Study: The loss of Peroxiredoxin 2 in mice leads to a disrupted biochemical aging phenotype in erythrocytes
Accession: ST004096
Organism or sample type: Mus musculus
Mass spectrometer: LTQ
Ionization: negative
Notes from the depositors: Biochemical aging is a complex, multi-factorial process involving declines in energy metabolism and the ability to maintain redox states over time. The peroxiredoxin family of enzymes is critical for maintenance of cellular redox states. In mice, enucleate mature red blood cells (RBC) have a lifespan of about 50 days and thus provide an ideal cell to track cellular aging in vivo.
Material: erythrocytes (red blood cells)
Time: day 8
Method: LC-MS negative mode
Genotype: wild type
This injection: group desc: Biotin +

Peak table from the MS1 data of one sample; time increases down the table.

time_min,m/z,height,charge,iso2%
3.62,156.2,1.9e3,-,-
3.62,295.3,1.5e3,-,-
3.62,392.6,1.3e3,-,-
3.62,635.2,1.2e3,-,-
3.62,267.3,1.1e3,-,-
3.62,513.0,2.6e3,1,-
3.62,490.4,1.3e3,-,-
3.62,338.7,1.1e3,-,-
3.63,469.1,6.2e3,-,-
3.63,266.6,1.9e3,-,-
3.63,490.8,1.7e3,-,-
3.63,376.7,1.3e3,-,-
3.63,434.8,1.3e3,-,-
3.63,525.1,1.0e3,-,-
3.63,416.1,9.8e2,-,-
3.63,476.0,9.6e2,-,-
3.64,344.8,1.1e3,-,-
3.64,329.4,1.1e3,-,-
3.64,534.4,9.5e2,-,-
3.65,456.0,1.5e3,-,-
3.65,333.7,2.3e3,-,-
3.65,224.2,1.8e3,-,-
3.65,258.8,1.1e3,-,-
3.65,314.3,1.0e3,-,-
3.65,556.1,9.9e2,1,-
3.66,144.3,4.9e3,-,-
3.66,372.6,2.1e3,-,-
3.66,439.8,1.4e3,-,-
3.66,343.4,1.2e3,-,-
3.66,501.7,1.0e3,-,-
3.67,433.6,1.3e3,-,-
3.67,374.6,1.2e3,-,-
3.67,480.4,1.0e3,-,-
3.67,497.9,9.5e2,-,-
3.68,436.8,1.2e3,-,-
3.68,388.4,9.9e2,-,-
3.68,506.0,1.7e3,1,-
3.68,494.1,1.4e3,-,-
3.68,326.3,1.4e3,-,-
3.68,309.2,1.4e3,-,-
3.68,462.4,1.3e3,-,-
3.68,424.5,1.2e3,-,-
3.68,348.3,1.1e3,-,-
3.68,463.5,9.8e2,-,-
3.69,325.2,3.3e3,-,-
3.69,434.3,1.8e3,-,-
3.70,524.2,1.6e3,-,-
3.70,392.2,1.1e3,-,-
3.70,472.3,1.1e3,-,-
3.70,499.0,9.9e2,-,-
3.70,510.1,9.8e2,-,-
3.71,350.6,2.6e3,-,-
3.71,246.9,1.8e3,-,-
3.71,293.1,1.2e3,-,-
3.71,450.7,1.0e3,-,-
3.71,458.4,1.0e3,-,-
3.71,387.5,1.0e3,-,-
3.71,250.1,1.1e3,-,-
3.72,329.8,1.6e3,-,-
3.72,432.8,1.2e3,-,-
3.72,518.2,1.2e3,-,-
3.72,395.1,1.1e3,-,-
3.73,257.2,1.9e3,-,-
3.73,517.7,1.1e3,-,-
3.73,476.7,9.5e2,-,-
3.74,538.9,1.1e3,-,-
3.74,585.7,9.7e2,-,-
3.75,286.4,1.3e3,-,-
3.75,474.9,9.5e2,-,-
3.75,448.8,1.0e3,-,-
3.75,481.0,9.8e2,-,-
3.75,371.2,9.6e2,-,-
3.76,218.4,1.3e3,-,-
3.76,327.0,1.2e3,-,-
3.77,446.9,2.1e3,1,-
3.77,396.5,1.1e3,-,-
3.77,508.3,9.8e2,1,-
3.77,341.3,9.8e2,-,-
3.77,263.1,9.5e2,-,-
3.78,206.4,2.0e3,-,-
3.78,342.4,1.4e3,-,-
3.78,407.8,1.2e3,-,-
3.78,370.6,1.1e3,-,-
3.78,387.0,1.3e3,-,-
3.78,379.1,1.3e3,-,-
3.78,543.7,1.2e3,1,-
3.78,345.0,1.2e3,-,-
3.78,498.1,1.1e3,-,-
3.78,521.3,1.0e3,-,-
3.78,308.5,9.9e2,-,-
3.79,267.0,1.8e3,-,-
3.79,456.5,1.3e3,-,-
3.79,285.3,1.3e3,-,-
3.79,419.3,1.2e3,-,-
3.79,419.9,1.1e3,-,-
3.79,490.0,1.0e3,-,-
3.79,431.4,1.0e3,-,-
3.80,338.7,1.2e3,-,-
3.80,392.6,1.1e3,-,-
3.80,423.7,1.0e3,-,-
3.80,367.7,1.0e3,-,-
3.80,538.1,9.5e2,-,-
3.81,301.1,2.4e3,-,-
3.81,501.1,1.4e3,-,-
3.81,540.1,1.3e3,-,-
3.81,437.5,1.1e3,-,-
3.81,264.6,1.0e3,-,-
3.81,467.7,1.0e3,-,-
3.81,417.9,2.3e3,-,-
3.81,390.2,1.7e3,1,-
3.81,226.5,1.4e3,-,-
3.81,591.9,1.0e3,1,-
3.82,204.2,2.0e3,-,-
3.82,265.0,1.7e3,-,-
3.82,222.1,1.5e3,-,-
3.82,333.5,1.5e3,-,-
3.82,425.8,1.4e3,-,-
3.82,210.1,1.2e3,-,-
3.82,258.2,1.0e3,-,-
3.83,522.3,1.5e3,-,-
3.83,274.9,1.4e3,-,-
3.83,437.0,1.0e3,-,-
3.83,259.0,9.5e2,-,-
3.84,211.1,2.3e3,-,-
3.84,392.2,1.1e3,-,-
3.84,601.2,9.9e2,-,-
3.84,642.5,1.2e3,-,-
3.84,303.3,1.2e3,-,-
3.84,523.3,1.1e3,-,-
3.84,378.2,9.5e2,-,-
3.85,500.3,1.3e3,-,-
3.85,343.9,1.1e3,-,-
3.85,325.2,1.1e3,-,-
3.85,300.2,1.0e3,-,-
3.85,480.1,9.7e2,-,-
3.86,457.4,1.2e3,-,-
3.86,402.8,1.2e3,-,-
3.86,496.4,9.8e2,-,-
3.87,434.6,1.5e3,-,-
3.87,462.4,1.5e3,-,-
3.87,313.2,3.3e3,-,-
3.87,384.6,1.6e3,-,-
3.87,276.1,1.2e3,-,-
3.88,385.4,1.0e3,-,-
3.88,454.6,1.0e3,-,-
3.88,408.9,9.8e2,-,-
3.88,376.3,9.8e2,-,-
3.89,432.5,1.7e3,-,-
3.89,386.5,1.4e3,-,-
3.89,437.8,9.6e2,-,-
3.90,440.5,2.7e3,-,-
3.90,415.0,1.2e3,-,-
3.90,224.1,1.1e3,-,-
3.90,492.6,1.0e3,-,-
3.90,470.1,9.9e2,-,-
3.90,637.0,9.5e2,-,-
3.91,120.3,2.4e3,-,-
3.91,328.7,2.0e3,-,-
3.91,374.6,1.3e3,-,-
3.91,580.5,1.1e3,-,-
3.91,427.0,9.6e2,-,-
3.91,328.4,2.0e3,-,-
3.91,416.9,1.8e3,-,-
3.91,433.1,1.2e3,-,-
3.91,540.5,1.0e3,-,-
3.91,467.0,1.0e3,-,-
3.92,325.1,1.6e3,-,-
3.92,156.5,1.6e3,-,-
3.92,264.3,1.5e3,-,-
3.92,266.5,1.5e3,-,-
3.92,244.1,1.4e3,-,-
3.92,395.8,1.4e3,-,-
3.92,524.1,1.3e3,-,-
3.92,350.0,1.2e3,-,-
3.92,500.6,1.2e3,-,-
3.92,562.0,1.2e3,-,-
3.92,267.3,1.2e3,-,-
3.92,446.3,1.2e3,-,-
3.92,601.7,1.0e3,-,-
3.92,413.9,9.9e2,-,-
3.92,494.7,9.8e2,-,-
3.92,468.7,9.5e2,-,-
3.92,370.5,9.5e2,-,-
3.93,451.6,1.3e3,-,-
3.93,236.2,9.6e2,-,-
3.94,312.5,3.8e3,-,-
3.94,502.3,1.6e3,-,-
3.94,246.8,1.5e3,-,-
3.94,441.5,1.2e3,-,-
3.94,499.9,1.1e3,-,-
3.94,308.2,9.5e2,-,-
3.94,309.1,1.1e3,-,-
3.94,471.3,1.0e3,-,-
3.94,516.2,1.0e3,-,-
3.95,417.9,1.7e3,-,-
3.95,482.4,1.1e3,-,-
3.95,429.2,9.8e2,-,-
3.96,286.7,2.2e3,-,-
3.96,344.8,1.4e3,-,-
3.96,398.5,1.1e3,-,-
3.96,288.8,1.1e3,1,-
3.96,456.0,1.0e3,-,-
3.96,466.5,1.0e3,-,-
3.97,202.3,3.1e3,-,-
3.97,267.0,1.8e3,-,-
3.97,428.1,1.6e3,-,-
3.97,273.0,1.3e3,-,-
3.97,371.0,1.3e3,-,-
3.97,258.2,1.2e3,-,-
3.97,392.6,1.4e3,-,-
3.97,449.1,1.3e3,-,-
3.97,478.5,1.1e3,-,-
3.97,226.2,9.7e2,-,-
3.98,342.0,1.4e3,-,-
3.98,324.8,1.2e3,-,-
3.98,448.3,1.2e3,-,-
3.98,291.0,1.2e3,-,-
3.98,460.5,1.1e3,-,-
3.98,480.5,9.9e2,-,-
3.99,298.2,2.4e3,-,-
3.99,210.2,1.3e3,-,-
3.99,251.8,1.2e3,-,-
3.99,303.6,1.2e3,-,-
3.99,240.0,1.0e3,-,-
3.99,443.7,9.8e2,-,-
4.00,417.2,1.5e3,-,-
4.00,586.4,1.2e3,1,-
4.00,590.4,1.2e3,-,-
4.01,478.0,2.0e3,-,-
4.01,456.1,1.3e3,-,-
4.01,341.2,1.1e3,-,-
4.01,327.8,1.0e3,-,-
4.03,259.0,3.1e3,-,-
4.03,428.2,1.7e3,-,-
4.03,397.3,1.2e3,-,-
4.03,260.1,9.6e2,-,-
4.04,259.2,2.2e3,-,-
4.04,372.6,1.8e3,-,-
4.04,286.9,1.4e3,-,-
4.04,586.4,1.0e3,-,-
4.04,313.2,1.0e4,1,-
4.04,322.7,1.2e3,-,-
4.04,373.6,1.1e3,-,-
4.05,215.2,4.9e3,-,-
4.05,235.1,1.5e3,-,-
4.05,216.1,1.3e3,-,-
4.05,607.2,1.2e3,-,-
4.05,627.7,1.2e3,-,-
4.05,296.5,1.1e3,-,-
4.05,450.6,1.1e3,-,-
4.05,357.6,1.0e3,-,-
4.06,253.1,7.1e3,-,-
4.06,218.0,4.9e3,-,-
4.06,312.3,3.1e3,-,-
4.06,652.6,2.6e3,-,-
4.06,233.2,1.9e3,-,-
4.06,546.3,1.9e3,-,-
4.06,431.6,1.8e3,-,-
4.06,602.8,1.8e3,-,-
4.06,174.1,1.7e3,-,-
4.06,484.7,1.7e3,-,-
4.06,339.2,1.6e3,-,-
4.06,688.3,1.6e3,-,-
4.06,733.6,1.5e3,-,-
4.06,522.2,1.4e3,-,-
4.06,480.2,1.3e3,-,-
4.06,378.9,1.3e3,-,-
4.06,508.3,1.3e3,-,-
4.06,719.0,1.3e3,-,-
4.06,687.5,1.2e3,-,-
4.06,363.1,1.1e3,-,-
4.06,478.9,1.1e3,-,-
4.06,307.2,1.0e3,-,-
4.07,219.2,1.1e4,-,-
4.07,314.7,1.1e4,1,-
4.07,205.2,5.8e3,-,-
4.07,417.8,3.3e3,-,-
4.07,178.2,3.1e3,-,-
4.07,395.6,2.3e3,-,-
4.07,265.2,2.1e3,-,-
4.07,428.6,1.9e3,1,-
4.07,704.9,1.8e3,-,-
4.07,188.1,1.8e3,-,-
4.07,815.5,1.7e3,-,-
4.07,448.6,1.7e3,-,-
4.07,441.9,1.6e3,-,-
4.07,555.8,1.6e3,-,-
4.07,612.2,1.5e3,-,-
4.07,717.9,1.5e3,-,-
4.07,424.5,1.5e3,-,-
4.07,497.8,1.3e3,-,-
4.07,470.5,1.3e3,-,-
4.07,713.2,1.3e3,1,-
4.07,711.1,1.2e3,-,-
4.07,639.0,1.1e3,-,-
4.07,536.4,1.1e3,-,-
4.07,398.8,9.5e2,-,-
4.07,587.8,9.3e3,1,19
4.07,316.2,7.3e3,-,-
4.07,218.4,6.8e3,-,-
4.07,440.5,6.1e3,-,-
4.07,203.1,5.9e3,-,-
4.07,613.4,2.3e3,1,-
4.07,328.4,2.3e3,-,-
4.07,303.4,2.0e3,-,-
4.07,475.4,2.0e3,1,-
4.07,291.2,1.9e3,-,-
4.07,518.6,1.9e3,-,-
4.07,344.1,1.8e3,-,-
4.07,642.2,1.6e3,1,-
4.07,248.1,1.6e3,-,-
4.07,372.9,1.5e3,-,-
4.07,263.1,1.5e3,-,-
4.07,562.3,1.5e3,-,-
4.07,619.9,1.4e3,-,-
4.07,769.8,1.4e3,-,-
4.07,746.4,1.3e3,-,-
4.07,604.2,1.3e3,-,-
4.07,325.1,1.2e3,-,-
4.07,857.9,1.2e3,-,-
4.07,362.5,1.1e3,-,-
4.07,369.1,1.0e3,-,-
4.08,495.4,2.5e3,1,-
4.08,476.7,2.3e3,-,-
4.08,492.2,2.0e3,-,-
4.08,342.7,2.0e3,-,-
4.08,270.3,1.9e3,-,-
4.08,500.2,1.7e3,-,-
4.08,564.4,1.7e3,-,-
4.08,468.8,1.4e3,1,-
4.08,582.1,1.3e3,-,-
4.08,577.6,1.3e3,-,-
4.08,327.5,1.3e3,-,-
4.08,692.6,1.2e3,-,-
4.08,542.9,1.2e3,-,-
4.08,368.0,1.2e3,-,-
4.08,388.4,1.2e3,-,-
4.08,659.4,1.2e3,-,-
4.08,425.7,1.1e3,-,-
4.08,634.9,1.1e3,-,-
4.08,694.8,9.5e2,-,-
4.09,155.3,5.2e3,-,-
4.09,370.5,2.9e3,-,-
4.09,479.5,1.8e3,-,-
4.09,222.3,1.6e3,-,-
4.09,335.9,1.3e3,-,-
4.09,496.1,1.2e3,-,-
4.09,540.1,1.2e3,-,-
4.09,332.2,1.2e3,-,-
4.09,262.2,1.0e3,-,-
4.09,252.3,2.3e3,-,-
4.09,446.6,1.9e3,-,-
4.09,524.2,1.5e3,-,-
4.09,208.2,1.5e3,-,-
4.09,264.5,1.3e3,-,-
4.09,394.8,1.2e3,-,-
4.09,236.6,1.2e3,-,-
4.09,365.4,1.2e3,-,-
4.09,568.0,1.0e3,-,-
4.09,522.9,1.0e3,-,-
4.10,250.3,3.8e3,-,-
4.10,268.2,2.6e3,-,-
4.10,120.3,2.4e3,-,-
4.10,532.8,2.1e3,-,-
4.10,301.5,2.0e3,-,-
4.10,551.8,1.1e3,-,-
4.10,517.9,1.0e3,-,-
4.10,441.4,9.6e2,-,-
4.10,435.8,9.6e2,-,-
4.11,313.1,6.2e3,-,-
4.11,525.2,9.6e2,-,-
4.11,664.3,2.1e3,1,-
4.11,246.1,1.5e3,-,-
4.11,303.3,1.4e3,-,-
4.11,505.9,1.3e3,-,-
4.11,626.4,1.0e3,-,-
4.11,645.0,1.0e3,-,-
4.11,471.2,1.0e3,-,-
4.11,482.6,9.8e2,-,-
4.12,587.7,9.3e3,1,-
4.12,590.3,1.5e3,1,-
4.12,610.3,1.0e3,-,-
4.12,535.0,9.8e2,-,-
4.13,604.1,5.4e3,1,-
4.13,321.6,1.2e3,-,-
4.13,356.0,1.1e3,-,-
4.14,312.6,3.4e3,-,-
4.14,280.4,2.3e3,-,-
4.14,477.6,1.6e3,-,-
4.14,396.6,1.5e3,-,-
4.14,386.9,1.4e3,-,-
4.14,224.1,1.0e3,-,-
4.14,325.9,1.0e3,-,-
4.14,502.7,9.9e2,-,-
4.14,499.6,9.5e2,-,-
4.14,328.8,1.8e3,-,-
4.14,343.6,1.5e3,-,-
4.14,498.1,1.0e3,-,-
4.15,287.5,1.2e3,-,-
4.16,314.9,3.6e3,-,-
